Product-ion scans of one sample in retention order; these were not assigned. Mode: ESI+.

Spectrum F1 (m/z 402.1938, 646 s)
384.185 100; 88.039 94; 160.060 92; 173.133 79; 81.070 68; 122.027 66; 133.101 66; 95.086 63; 119.085 56; 126.022 54

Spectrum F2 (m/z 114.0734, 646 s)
91.057 100; 73.047 23; 72.937 10; 90.948 7; 72.081 4; 86.071 4; 79.021 2; 93.037 2; 108.958 2; 68.050 2

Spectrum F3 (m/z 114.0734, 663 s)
91.057 100; 73.047 24; 72.937 8; 90.948 5; 72.081 5; 86.071 4; 93.037 2; 81.000 2; 79.021 2; 62.990 1

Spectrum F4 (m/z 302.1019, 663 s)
256.117 100; 256.096 83; 302.099 74; 284.087 20; 255.113 9; 228.102 7; 284.115 6; 162.055 5; 228.121 5; 242.102 4

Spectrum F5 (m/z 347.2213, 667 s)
347.225 100; 329.211 45; 249.164 41; 311.201 37; 255.114 18; 81.070 18; 85.028 15; 269.189 15; 329.175 14; 107.085 14

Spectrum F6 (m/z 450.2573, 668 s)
311.200 100; 433.204 38; 293.211 28; 269.190 25; 329.210 24; 122.029 16; 275.201 14; 138.022 14; 432.233 10; 313.216 9

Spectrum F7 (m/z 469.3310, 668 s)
353.247 100; 451.323 99; 121.101 70; 137.096 70; 109.101 68; 371.259 67; 133.101 62; 147.117 58; 119.086 55; 95.085 50

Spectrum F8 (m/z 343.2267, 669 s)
343.224 100; 325.216 47; 307.205 26; 85.028 25; 289.195 8; 279.210 8; 95.085 7; 145.101 7; 149.096 6; 121.101 6

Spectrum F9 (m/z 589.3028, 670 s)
589.312 100; 285.079 18; 205.123 17; 473.364 16; 165.091 15; 109.102 14; 127.112 13; 121.101 13; 126.022 12; 107.086 11

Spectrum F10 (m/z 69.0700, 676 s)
53.003 100; 69.070 37

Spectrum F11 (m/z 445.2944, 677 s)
409.273 100; 427.285 93; 445.298 70; 391.263 52; 95.085 30; 215.180 25; 107.086 19; 265.158 19; 301.216 18; 285.185 18

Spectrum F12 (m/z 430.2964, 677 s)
337.252 100; 412.285 90; 430.291 86; 76.039 47; 319.242 44; 355.263 34; 159.117 31; 161.132 24; 158.081 24; 145.101 16

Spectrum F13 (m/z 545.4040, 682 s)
527.258 100; 89.060 68; 127.112 64; 95.085 56; 109.101 53; 499.129 49; 125.096 48; 354.252 48; 81.070 47; 119.085 47

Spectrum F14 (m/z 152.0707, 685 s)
152.071 100; 110.060 79; 111.044 4; 81.070 4; 96.878 4; 59.073 3; 57.065 3

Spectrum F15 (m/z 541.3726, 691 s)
127.112 100; 155.107 99; 469.332 79; 487.344 76; 143.107 75; 125.096 68; 109.101 62; 147.117 54; 121.101 54; 149.096 49

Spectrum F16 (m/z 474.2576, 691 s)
349.216 100; 331.205 66; 126.022 22; 313.195 18; 456.224 12; 321.221 10; 303.210 8; 173.096 7; 208.064 7; 171.080 6

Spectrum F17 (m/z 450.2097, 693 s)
288.159 100; 203.070 30; 450.210 18; 253.195 9; 275.201 6; 271.205 5; 270.193 5; 122.028 4; 159.117 3; 163.112 3

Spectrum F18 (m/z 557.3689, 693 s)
143.107 100; 107.086 69; 125.096 69; 503.336 66; 127.112 65; 485.327 65; 155.107 58; 109.101 58; 209.154 51; 467.315 50

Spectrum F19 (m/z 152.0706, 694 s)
152.071 100; 110.060 82; 134.061 6; 124.076 5; 59.073 4; 103.056 3; 65.039 3; 50.949 2

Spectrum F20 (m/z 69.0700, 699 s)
53.003 100; 69.070 40

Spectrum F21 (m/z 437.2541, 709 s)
298.225 100; 437.259 81; 420.228 44; 254.199 34; 297.221 32; 280.214 27; 109.101 21; 419.241 20; 133.101 17; 159.117 15

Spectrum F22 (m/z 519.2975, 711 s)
519.291 100; 483.273 19; 128.018 14; 245.048 14; 109.101 14; 107.085 12; 165.091 12; 121.101 12; 501.327 11; 149.096 11

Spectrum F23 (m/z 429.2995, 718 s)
411.290 100; 271.205 92; 253.195 65; 393.279 60; 331.227 53; 255.210 52; 121.101 29; 145.101 29; 81.070 26; 159.117 26

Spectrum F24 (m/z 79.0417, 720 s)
79.042 100; 53.003 46; 55.018 16; 53.039 10; 52.031 9; 51.023 4; 56.965 4; 50.015 2; 77.039 2; 71.013 2

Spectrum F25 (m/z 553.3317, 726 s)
109.101 100; 125.096 98; 437.346 85; 95.086 85; 121.101 75; 535.335 74; 123.080 72; 107.086 68; 473.369 67; 455.305 63

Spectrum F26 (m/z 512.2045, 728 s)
333.221 100; 351.232 86; 494.252 80; 283.144 74; 148.076 74; 126.022 48; 476.244 38; 458.236 37; 315.211 26; 369.242 26

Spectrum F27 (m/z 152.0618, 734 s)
152.062 100; 110.060 19; 124.075 1

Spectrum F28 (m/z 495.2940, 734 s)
210.136 100; 477.250 92; 334.224 88; 209.132 70; 352.235 67; 126.022 49; 459.239 23; 316.214 21; 297.221 16; 315.234 16

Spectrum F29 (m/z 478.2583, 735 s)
478.261 100; 380.294 78; 335.236 26; 398.305 18; 460.252 18; 126.022 15; 209.132 13; 353.246 11; 208.064 9; 227.143 7

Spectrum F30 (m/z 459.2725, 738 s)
285.185 100; 165.091 100; 189.091 97; 395.259 91; 269.154 80; 95.086 69; 167.071 67; 441.264 65; 81.070 64; 423.253 62

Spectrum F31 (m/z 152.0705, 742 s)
152.071 100; 110.060 72; 124.075 5; 134.060 5; 110.105 4; 107.049 3; 75.109 2

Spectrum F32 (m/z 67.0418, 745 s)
65.039 100; 53.003 24

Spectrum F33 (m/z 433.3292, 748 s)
433.329 100; 71.086 79; 415.317 73; 109.101 63; 85.101 59; 397.316 58; 81.070 54; 95.086 48; 57.070 44; 121.101 41

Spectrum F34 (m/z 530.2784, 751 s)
354.212 100; 353.209 30; 414.301 20; 199.021 12; 339.268 7; 58.916 6; 76.039 5; 200.024 4; 321.258 4; 512.272 3

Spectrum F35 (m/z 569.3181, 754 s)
407.331 100; 285.079 97; 221.117 97; 255.211 87; 533.301 83; 109.101 77; 121.101 74; 425.343 72; 125.096 63; 107.086 57

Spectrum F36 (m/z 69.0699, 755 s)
53.002 100; 69.070 48

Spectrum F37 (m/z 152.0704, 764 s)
152.071 100; 110.060 75; 134.060 6; 124.076 4; 92.082 4; 107.049 3; 59.073 3; 81.070 3; 92.050 3; 92.077 3

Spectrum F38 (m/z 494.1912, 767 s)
287.139 100; 269.128 58; 126.022 12; 271.107 12; 166.050 11; 270.113 11; 351.232 9; 227.118 8; 209.132 7; 333.221 7

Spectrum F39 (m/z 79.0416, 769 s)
79.042 100; 53.003 45; 55.018 16; 52.031 10; 53.039 7; 51.023 3; 71.013 3; 54.010 2; 56.965 2; 76.515 1

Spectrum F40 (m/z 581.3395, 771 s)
394.274 100; 337.252 46; 412.284 39; 527.313 22; 319.242 19; 191.067 17; 134.045 13; 366.280 12; 114.055 10; 545.327 8

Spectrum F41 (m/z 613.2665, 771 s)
148.076 100; 254.081 60; 283.144 49; 613.266 32; 301.154 19; 287.138 17; 285.123 11; 313.118 11; 204.087 10; 595.256 9

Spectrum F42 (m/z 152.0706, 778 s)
152.071 100; 110.060 81; 124.075 4; 106.073 3; 100.910 3

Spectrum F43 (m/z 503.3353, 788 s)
95.086 100; 109.101 90; 135.117 82; 107.086 76; 121.101 75; 147.117 75; 467.322 74; 449.310 70; 125.096 66; 133.101 65

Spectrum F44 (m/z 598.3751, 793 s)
544.346 100; 562.356 62; 74.096 17; 165.091 15; 425.342 6; 282.078 5; 580.364 4; 518.330 4; 132.012 4; 181.086 4

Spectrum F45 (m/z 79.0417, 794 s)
79.042 100; 53.003 46; 55.018 15; 52.031 10; 53.039 9; 51.023 3; 71.013 2; 50.016 2; 52.019 2; 54.010 2

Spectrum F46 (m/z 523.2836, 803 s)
487.268 100; 148.004 43; 505.279 27; 523.290 16; 505.370 14; 487.358 14; 149.008 4; 362.254 4; 109.101 4; 95.086 3

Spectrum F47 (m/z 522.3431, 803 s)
486.265 100; 148.004 53; 504.275 27; 504.367 15; 486.356 13; 54.029 5; 361.250 4; 56.030 1; 54.026 1

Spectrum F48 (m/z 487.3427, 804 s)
121.101 100; 95.086 88; 148.004 83; 109.101 82; 107.086 69; 147.117 64; 133.101 63; 137.096 60; 149.096 56; 469.339 51

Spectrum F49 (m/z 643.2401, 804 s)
287.139 100; 269.128 95; 271.108 33; 178.050 16; 492.177 16; 227.118 15; 331.129 14; 313.118 12; 270.112 11; 315.100 7

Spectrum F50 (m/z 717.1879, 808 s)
717.189 100; 644.160 72; 657.168 28; 585.147 6; 639.157 5; 702.165 4; 626.150 3; 699.179 3; 658.172 3; 73.018 2

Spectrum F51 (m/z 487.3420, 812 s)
81.070 100; 184.073 93; 109.101 89; 121.101 86; 159.117 82; 95.085 82; 147.117 73; 133.101 68; 107.086 63; 469.331 63

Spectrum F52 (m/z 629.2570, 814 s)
148.076 100; 299.139 45; 120.081 23; 269.128 21; 317.149 17; 271.108 14; 289.155 5; 313.118 3; 611.371 3; 74.096 3

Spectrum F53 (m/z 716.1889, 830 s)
716.189 100; 643.161 90; 656.169 39; 184.074 12; 657.173 10; 330.335 8; 701.166 7; 638.161 6; 312.327 5; 584.148 5

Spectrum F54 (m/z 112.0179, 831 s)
98.007 100; 89.002 78; 107.013 12; 70.942 10; 88.004 6; 110.026 5; 88.953 4; 97.010 4; 92.078 4; 59.930 3

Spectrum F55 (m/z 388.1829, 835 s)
105.070 100; 106.073 51; 184.074 16; 57.070 3; 91.054 3; 296.333 3; 81.070 2; 69.070 2; 370.243 2; 95.085 2

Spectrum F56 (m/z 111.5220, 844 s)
97.010 100; 98.007 70; 88.004 69; 89.002 61; 70.065 12; 106.015 7; 107.013 7; 109.028 5; 70.942 4; 78.999 4

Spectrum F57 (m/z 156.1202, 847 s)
105.073 100; 133.104 32; 113.964 17; 114.966 15; 132.976 12; 72.937 12; 131.974 11; 77.042 10; 90.948 9; 73.938 7

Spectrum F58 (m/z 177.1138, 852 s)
95.085 100; 109.065 95; 155.975 76; 128.950 73; 123.080 68; 146.961 67; 161.132 67; 123.117 64; 119.086 53; 137.082 49

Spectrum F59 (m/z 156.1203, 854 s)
105.073 100; 133.104 36; 114.966 17; 115.964 17; 72.937 14; 132.976 12; 113.964 12; 131.974 11; 73.938 7; 77.042 7

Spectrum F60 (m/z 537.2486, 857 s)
537.249 100; 297.123 42; 251.119 13; 522.224 10; 184.074 8; 520.223 6; 464.215 5; 507.202 4; 449.197 4; 463.212 4

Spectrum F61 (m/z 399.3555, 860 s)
296.295 100; 184.073 65; 264.269 29; 265.271 5; 381.314 5; 57.070 4; 262.252 4; 86.096 4; 185.077 3; 71.086 3

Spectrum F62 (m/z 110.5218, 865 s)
97.010 100; 88.004 63; 87.004 21; 106.015 14; 96.009 7; 78.999 2; 70.065 2; 57.935 2; 72.937 1; 69.045 1

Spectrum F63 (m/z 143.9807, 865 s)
120.965 100; 61.928 15; 102.954 5; 143.981 3; 116.972 3; 98.060 3; 129.070 2; 72.081 2; 98.097 1; 79.938 1

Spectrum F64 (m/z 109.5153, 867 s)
87.004 100; 96.009 23; 77.999 5; 86.006 4; 67.054 3; 90.948 3; 72.937 3; 69.045 2; 68.050 2; 81.070 1

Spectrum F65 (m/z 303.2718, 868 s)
227.220 100; 226.217 21; 120.102 9; 303.271 5; 285.221 3; 121.106 3; 91.054 3; 81.070 2; 267.211 2; 175.148 2

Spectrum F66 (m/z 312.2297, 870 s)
92.082 100; 98.984 99; 92.077 85; 244.263 72; 190.240 63; 143.066 62; 77.928 60; 268.168 60; 62.969 55

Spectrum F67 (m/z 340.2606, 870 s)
74.097 100; 62.060 92; 322.276 63; 95.086 41; 197.114 40; 331.237 38; 64.045 30; 80.967 28

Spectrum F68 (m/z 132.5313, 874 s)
98.007 100; 89.002 83; 117.960 23; 107.013 13; 97.010 11; 88.004 9; 118.968 7; 110.025 5; 79.996 4; 101.011 4

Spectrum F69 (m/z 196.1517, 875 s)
91.057 100; 173.136 88; 113.964 54; 131.974 34; 107.053 20; 105.073 19; 81.070 14; 196.153 11; 93.037 9; 155.125 8

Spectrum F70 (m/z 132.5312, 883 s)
98.007 100; 89.002 78; 117.959 24; 107.013 13; 97.010 12; 88.004 8; 118.968 7; 110.025 7; 79.996 5; 101.011 5

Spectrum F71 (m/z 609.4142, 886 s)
149.074 100; 387.304 89; 261.126 38; 499.358 35; 298.256 18; 184.073 15; 369.292 14; 299.240 14; 316.266 11; 102.037 8

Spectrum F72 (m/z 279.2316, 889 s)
279.236 100; 81.070 64; 153.127 60; 95.086 60; 135.117 41; 67.054 40; 69.070 39; 109.101 37; 121.101 33; 261.221 32

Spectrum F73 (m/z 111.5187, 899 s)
97.010 100; 98.007 69; 88.004 68; 89.002 44; 107.012 12; 106.015 11; 57.935 5; 70.065 3; 109.028 3; 78.999 2

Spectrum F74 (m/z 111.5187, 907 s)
97.010 100; 98.007 82; 88.004 58; 89.002 44; 106.015 14; 107.012 13; 92.079 5; 78.999 3; 109.028 3; 57.935 3

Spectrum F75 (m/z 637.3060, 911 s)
581.243 100; 525.180 40; 637.304 29; 393.085 17; 337.024 11; 469.117 6; 57.070 5; 268.298 3; 239.047 2; 147.117 2

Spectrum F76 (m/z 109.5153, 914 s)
87.004 100; 96.009 24; 77.999 5; 69.045 3; 86.006 3; 90.948 2; 72.937 2; 68.050 2; 67.054 2; 74.998 1

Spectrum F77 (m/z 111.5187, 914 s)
97.010 100; 98.007 77; 88.004 67; 89.002 48; 107.013 14; 106.015 12; 57.935 3; 70.065 3; 78.998 3; 59.930 2

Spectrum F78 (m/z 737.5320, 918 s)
184.073 100; 554.470 17; 74.096 12; 185.077 3; 279.232 3; 701.548 2; 86.096 2; 186.077 2; 367.337 2; 125.000 1

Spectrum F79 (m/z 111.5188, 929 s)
97.010 100; 98.007 70; 88.004 56; 89.002 49; 106.015 13; 107.013 7; 70.065 5; 57.935 3; 78.999 3; 71.060 3

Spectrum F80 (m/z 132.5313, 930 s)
98.007 100; 89.002 84; 117.960 23; 107.013 14; 97.010 10; 88.004 7; 118.968 7; 110.025 7; 101.011 4; 100.014 4

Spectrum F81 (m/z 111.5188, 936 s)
97.010 100; 98.007 74; 88.004 72; 89.002 49; 106.015 16; 107.013 12; 78.999 4; 57.935 3; 59.930 2; 70.065 2

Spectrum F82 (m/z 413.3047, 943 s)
413.302 100; 277.216 30; 395.294 12; 367.300 10; 135.117 5; 253.193 5; 184.073 5; 255.209 4; 95.085 4; 99.080 4

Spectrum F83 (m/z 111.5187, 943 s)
97.010 100; 98.007 80; 88.004 71; 89.002 50; 107.013 12; 106.015 11; 109.028 4; 78.999 3; 57.935 3; 59.931 2

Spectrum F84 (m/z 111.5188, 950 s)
97.010 100; 98.007 81; 88.004 62; 89.002 45; 106.015 15; 107.012 11; 70.065 9; 71.060 5; 109.028 4; 57.935 4

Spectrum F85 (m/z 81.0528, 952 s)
54.034 100; 81.053 82; 79.054 13; 53.039 3

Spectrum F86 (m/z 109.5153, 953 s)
87.004 100; 96.009 24; 86.006 5; 77.999 5; 90.948 3; 72.937 3; 67.054 2; 74.998 2; 84.003 1

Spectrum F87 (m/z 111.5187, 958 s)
97.010 100; 98.007 64; 88.004 58; 89.002 41; 106.015 13; 107.013 12; 109.027 3; 57.935 3; 70.065 2; 78.999 2

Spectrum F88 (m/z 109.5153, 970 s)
87.004 100; 96.009 22; 77.999 4; 86.006 4; 69.045 3; 90.948 3; 68.049 3; 72.937 2; 67.054 2; 82.065 1

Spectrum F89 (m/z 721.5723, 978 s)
721.574 100; 184.073 21; 337.235 11; 185.077 2; 92.079 1; 539.865 1; 391.067 1; 123.037 1; 56.069 1

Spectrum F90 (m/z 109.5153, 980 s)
87.004 100; 96.009 25; 77.999 4; 86.006 4; 72.937 3; 69.045 3; 90.948 3; 67.054 2; 68.050 2; 93.004 1

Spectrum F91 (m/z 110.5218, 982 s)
97.010 100; 88.004 65; 87.004 22; 106.015 15; 96.009 7; 78.999 2; 57.935 2

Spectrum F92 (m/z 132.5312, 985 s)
98.007 100; 89.002 82; 117.960 22; 107.013 12; 97.010 11; 88.004 8; 118.967 7; 110.025 6; 101.011 4; 79.996 4

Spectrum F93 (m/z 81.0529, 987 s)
81.053 100; 54.034 18; 79.054 14; 53.039 4; 53.003 1

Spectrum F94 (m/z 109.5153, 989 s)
87.004 100; 96.009 24; 77.999 4; 86.006 4; 72.937 3; 90.948 3; 69.045 2; 67.054 2; 68.050 2; 95.012 1

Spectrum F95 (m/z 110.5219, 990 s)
97.010 100; 88.004 64; 87.004 23; 106.015 13; 96.009 6; 78.999 3; 57.935 2; 70.065 2; 83.060 1; 69.045 1

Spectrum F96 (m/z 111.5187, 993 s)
97.010 100; 98.007 78; 88.004 68; 89.002 50; 106.015 19; 107.013 13; 57.935 3; 79.997 2; 59.930 2; 109.028 2

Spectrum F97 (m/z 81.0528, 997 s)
54.034 100; 81.053 94; 79.054 13; 53.039 4; 53.998 1

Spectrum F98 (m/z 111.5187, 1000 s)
97.010 100; 98.007 69; 88.004 53; 89.002 41; 106.015 12; 107.012 9; 57.935 3; 109.028 3; 92.080 2; 78.876 1

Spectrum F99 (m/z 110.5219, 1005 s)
97.010 100; 88.004 68; 87.004 24; 106.015 16; 96.009 6; 57.935 2; 78.999 2; 70.065 2; 69.045 1; 72.937 1

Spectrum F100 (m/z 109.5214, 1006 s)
87.004 100; 96.009 24; 72.937 3; 77.999 3; 86.006 3; 90.948 3; 69.045 2; 95.012 1; 93.004 1; 68.050 1

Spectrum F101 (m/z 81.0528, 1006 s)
54.034 100; 81.053 71; 79.054 9; 53.039 3; 53.998 1

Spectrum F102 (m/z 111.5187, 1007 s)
97.010 100; 98.007 70; 88.004 64; 89.002 55; 107.013 14; 106.015 12; 79.996 3; 78.999 2; 107.019 2; 57.935 2

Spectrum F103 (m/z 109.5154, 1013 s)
87.004 100; 96.009 24; 77.999 5; 86.006 4; 69.045 3; 90.948 3; 72.937 3; 68.050 2

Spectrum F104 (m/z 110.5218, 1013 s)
97.010 100; 88.004 60; 87.004 21; 106.015 15; 96.009 7; 78.999 2; 57.935 2; 72.937 1

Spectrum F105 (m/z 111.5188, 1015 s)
97.010 100; 98.007 78; 88.004 68; 89.002 47; 107.013 14; 106.015 12; 57.935 3; 109.028 3; 79.996 2; 69.994 2

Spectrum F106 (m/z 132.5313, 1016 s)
98.007 100; 89.002 79; 117.960 22; 107.013 12; 88.004 9; 97.010 9; 118.968 6; 110.026 6; 101.011 4; 119.031 4

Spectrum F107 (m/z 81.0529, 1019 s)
54.034 100; 81.053 91; 79.054 13; 53.039 3

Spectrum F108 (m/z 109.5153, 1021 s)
87.004 100; 96.009 23; 77.999 4; 86.006 3; 72.937 3; 90.948 2; 69.045 2; 68.050 1

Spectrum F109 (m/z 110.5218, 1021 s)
97.010 100; 88.004 67; 87.004 26; 106.015 14; 96.009 7; 57.935 2; 69.045 2; 78.999 2; 70.065 2; 72.937 1

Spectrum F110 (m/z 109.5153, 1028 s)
87.004 100; 96.009 23; 77.999 5; 86.006 4; 90.948 3; 72.937 2; 69.045 2; 93.004 1; 67.054 1

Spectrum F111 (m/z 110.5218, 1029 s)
97.010 100; 88.004 61; 87.004 30; 106.015 14; 96.009 9; 72.937 2; 78.999 2; 57.935 2; 98.012 1; 77.998 1

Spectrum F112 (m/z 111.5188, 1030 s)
97.010 100; 98.007 69; 88.004 60; 89.002 38; 106.015 14; 107.013 12; 78.999 2; 79.997 2; 57.935 2; 59.930 2

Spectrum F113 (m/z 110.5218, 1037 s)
97.010 100; 88.004 67; 87.004 27; 106.015 16; 96.009 9; 78.999 3; 57.935 2; 90.948 1; 77.999 1

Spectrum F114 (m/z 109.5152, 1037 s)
87.004 100; 96.009 24; 77.999 5; 86.006 4; 72.937 3; 90.948 3; 69.045 2; 68.050 2

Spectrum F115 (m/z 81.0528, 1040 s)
54.034 100; 81.053 74; 79.054 9; 53.039 3; 53.998 2

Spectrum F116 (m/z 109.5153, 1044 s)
87.004 100; 96.009 23; 77.999 4; 86.006 3; 72.937 3; 90.948 2; 69.045 1; 68.050 1

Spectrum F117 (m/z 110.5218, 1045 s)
97.010 100; 88.004 64; 87.004 29; 106.015 15; 96.009 8; 78.999 3; 57.935 2; 70.065 1; 103.010 1; 72.937 1

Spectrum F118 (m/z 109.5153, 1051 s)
87.004 100; 96.009 22; 86.006 4; 77.999 4; 90.948 2; 72.937 2; 67.054 1

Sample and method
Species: Homo sapiens
Method: LC-MS/MS positive, data-dependent MS2 setting IE1
Material: meconium
Study: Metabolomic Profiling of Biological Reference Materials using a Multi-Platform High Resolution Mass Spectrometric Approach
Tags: Metabolomics, Biofluid
